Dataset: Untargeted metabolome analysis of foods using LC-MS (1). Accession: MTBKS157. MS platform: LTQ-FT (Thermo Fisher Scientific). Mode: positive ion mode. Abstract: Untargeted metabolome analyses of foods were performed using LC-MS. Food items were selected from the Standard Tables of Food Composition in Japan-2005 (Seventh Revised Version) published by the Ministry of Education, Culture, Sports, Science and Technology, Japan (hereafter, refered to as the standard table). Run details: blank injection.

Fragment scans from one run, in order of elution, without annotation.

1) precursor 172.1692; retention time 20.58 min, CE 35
m/z  相対強度 %
130.9266  100
150.8107  11
153.9792  30
154.9205  13

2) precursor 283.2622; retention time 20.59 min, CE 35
m/z  相対強度 %
94.9508  7
106.9653  5
133.0070  7
139.0635  8
163.2045  17
165.0646  8
202.8623  6
237.1985  12
239.2739  9
241.2062  10
241.9451  18
265.2025  100

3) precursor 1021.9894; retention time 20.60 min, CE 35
m/z  相対強度 %
566.3419  7
778.1351  53
789.9960  10
791.0178  6
809.1176  10
890.1187  100
891.3335  18

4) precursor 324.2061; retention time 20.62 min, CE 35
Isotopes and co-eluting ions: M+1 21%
m/z  相対強度 %
268.1731  100

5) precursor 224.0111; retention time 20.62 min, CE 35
m/z  相対強度 %
178.0467  8
183.0058  100
204.0113  10
207.1724  35
208.1175  8

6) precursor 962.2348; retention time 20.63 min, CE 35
m/z  相対強度 %
915.9847  100

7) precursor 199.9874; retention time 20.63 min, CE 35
m/z  相対強度 %
158.8401  100

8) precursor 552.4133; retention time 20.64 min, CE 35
m/z  相対強度 %
270.1072  46
370.7703  16
440.4169  46
507.0906  97
511.9700  27
535.4017  100

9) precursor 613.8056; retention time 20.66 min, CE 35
m/z  相対強度 %
358.1953  60
513.3062  77
573.9026  100
578.1541  28
595.4626  72
596.7620  36
603.9579  92

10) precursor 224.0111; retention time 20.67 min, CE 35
m/z  相対強度 %
182.9786  100
200.9277  5
204.0575  4
207.0596  25
208.0594  15

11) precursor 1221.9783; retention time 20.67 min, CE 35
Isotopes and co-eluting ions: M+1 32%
m/z  相対強度 %
554.1565  4
766.3411  7
778.2620  18
858.1464  5
878.2278  8
889.9653  20
977.9359  39
990.0887  55
991.1134  6
1090.1851  100
1091.0693  10

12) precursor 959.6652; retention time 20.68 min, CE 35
m/z  相対強度 %
253.1924  37
889.4158  53
951.2741  89
952.8925  100

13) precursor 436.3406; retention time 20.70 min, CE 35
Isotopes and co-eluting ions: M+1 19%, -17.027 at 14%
m/z  相対強度 %
278.8934  5
341.1945  4
391.1416  100

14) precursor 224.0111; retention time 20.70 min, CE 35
m/z  相対強度 %
153.1302  8
173.8992  10
178.2052  22
180.1663  4
182.1392  28
182.9601  100
193.1287  5
206.0427  7
207.1374  73
208.1639  15

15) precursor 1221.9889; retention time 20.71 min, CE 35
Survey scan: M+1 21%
m/z  相対強度 %
766.0742  5
766.9391  17
778.3082  7
858.1726  6
878.0287  16
878.9915  5
890.0165  9
977.9727  43
979.0688  10
990.0907  48
990.9064  6
1089.9878  100
1090.9281  10

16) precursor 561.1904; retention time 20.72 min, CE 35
m/z  相対強度 %
553.4653  100

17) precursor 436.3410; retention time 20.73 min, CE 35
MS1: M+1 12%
m/z  相対強度 %
390.9579  100
417.6537  9

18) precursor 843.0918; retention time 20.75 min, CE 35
m/z  相対強度 %
728.0567  26
763.5390  52
779.4100  31
817.4809  100
829.0563  79

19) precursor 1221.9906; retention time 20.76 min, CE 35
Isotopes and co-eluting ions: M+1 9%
m/z  相対強度 %
766.2510  9
778.0259  13
878.0570  28
878.9983  8
890.1497  21
978.1648  22
990.0912  55
1090.0769  100
1091.0239  8

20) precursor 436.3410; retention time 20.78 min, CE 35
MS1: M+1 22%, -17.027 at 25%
m/z  相対強度 %
149.0115  6
391.0809  100
418.1969  10
434.8177  5

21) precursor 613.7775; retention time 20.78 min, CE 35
m/z  相対強度 %
547.3570  65
596.1705  54
602.9327  100
603.7845  16

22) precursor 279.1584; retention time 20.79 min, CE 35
m/z  相対強度 %
149.0064  23
167.0176  12
204.8290  100
233.1472  4
237.8184  12

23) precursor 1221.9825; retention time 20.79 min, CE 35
m/z  相対強度 %
746.1665  7
858.1125  6
866.0770  10
878.1501  39
890.2214  26
976.3417  5
978.3246  23
979.2405  22
990.0697  77
1089.9777  100
1091.1870  18

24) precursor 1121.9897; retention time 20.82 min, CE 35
m/z  相対強度 %
432.4040  6
475.2036  9
642.4306  9
653.1502  5
666.3524  5
678.4350  4
759.0824  4
778.3835  7
779.0127  8
858.5057  20
878.0999  12
890.1044  21
970.3026  8
989.9614  100
991.1963  13

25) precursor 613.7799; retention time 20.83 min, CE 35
m/z  相対強度 %
169.3365  52
585.4706  100

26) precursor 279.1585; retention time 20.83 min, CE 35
m/z  相対強度 %
149.0003  17
167.0332  14
204.8482  100
238.0628  9
261.1220  15
263.2338  4

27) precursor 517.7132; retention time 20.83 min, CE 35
m/z  相対強度 %
181.0119  80
199.1367  95
243.1054  73
244.1342  28
475.2829  36
477.2770  32
481.8011  100

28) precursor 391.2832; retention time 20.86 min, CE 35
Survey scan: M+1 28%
m/z  相対強度 %
148.9622  100
150.0234  30
167.0614  69
167.9497  13
261.0257  18
261.8191  25
277.8754  6
278.9924  30
280.0429  60
319.9796  6
347.0518  21
351.3788  9
361.2663  6
377.1505  10

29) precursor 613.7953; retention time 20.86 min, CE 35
m/z  相対強度 %
613.9055  100

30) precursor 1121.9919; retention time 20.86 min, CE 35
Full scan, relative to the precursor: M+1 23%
m/z  相対強度 %
429.0972  9
646.0088  11
666.1836  33
766.2075  5
778.2252  14
790.0284  42
878.1365  71
879.2194  11
885.4650  8
890.1254  40
970.1359  9
990.1230  100
991.1650  7

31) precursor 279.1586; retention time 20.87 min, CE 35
m/z  相対強度 %
148.9233  10
166.8962  10
204.8280  100
233.0792  6
237.2373  5
243.1238  7
261.1579  6

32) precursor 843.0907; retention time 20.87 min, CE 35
m/z  相対強度 %
492.0023  100
667.4304  79
699.6842  68

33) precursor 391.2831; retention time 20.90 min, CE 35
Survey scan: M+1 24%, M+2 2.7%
m/z  相対強度 %
149.0783  100
149.9120  34
166.9231  12
167.8808  13
255.7105  13
261.2047  17
261.8817  13
279.0887  19
279.8082  50
351.0482  21

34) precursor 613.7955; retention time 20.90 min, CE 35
m/z  相対強度 %
357.0994  43
572.6314  38
595.8748  100

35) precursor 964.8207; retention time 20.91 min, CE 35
m/z  相対強度 %
648.7011  5
830.1188  7
904.0209  23
935.9450  100
946.2964  22

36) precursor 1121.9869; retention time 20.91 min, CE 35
m/z  相対強度 %
766.3252  18
778.0695  10
790.2760  8
858.3241  9
878.1205  26
879.2681  9
890.1865  34
891.0925  14
990.1230  100
990.9221  18

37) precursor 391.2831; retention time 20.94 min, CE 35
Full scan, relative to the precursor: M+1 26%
m/z  相対強度 %
149.1263  100
149.9546  69
166.7970  21
198.8931  6
259.1891  7
260.0939  20
261.1298  6
261.7840  12
278.9982  47
280.0063  45
303.1790  9
304.9654  14
307.1593  5
312.8893  15
338.2202  5
346.9116  4
351.2258  14
356.2842  5
367.9323  8
385.9308  36

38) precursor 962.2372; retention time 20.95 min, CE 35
m/z  相対強度 %
891.0338  100
944.1412  20

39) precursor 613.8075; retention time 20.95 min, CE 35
m/z  相対強度 %
411.4741  19
511.8726  18
563.1505  62
572.3956  100
577.3589  10
592.2861  67

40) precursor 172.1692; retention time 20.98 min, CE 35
m/z  相対強度 %
130.8403  100
154.0324  21
157.0198  5
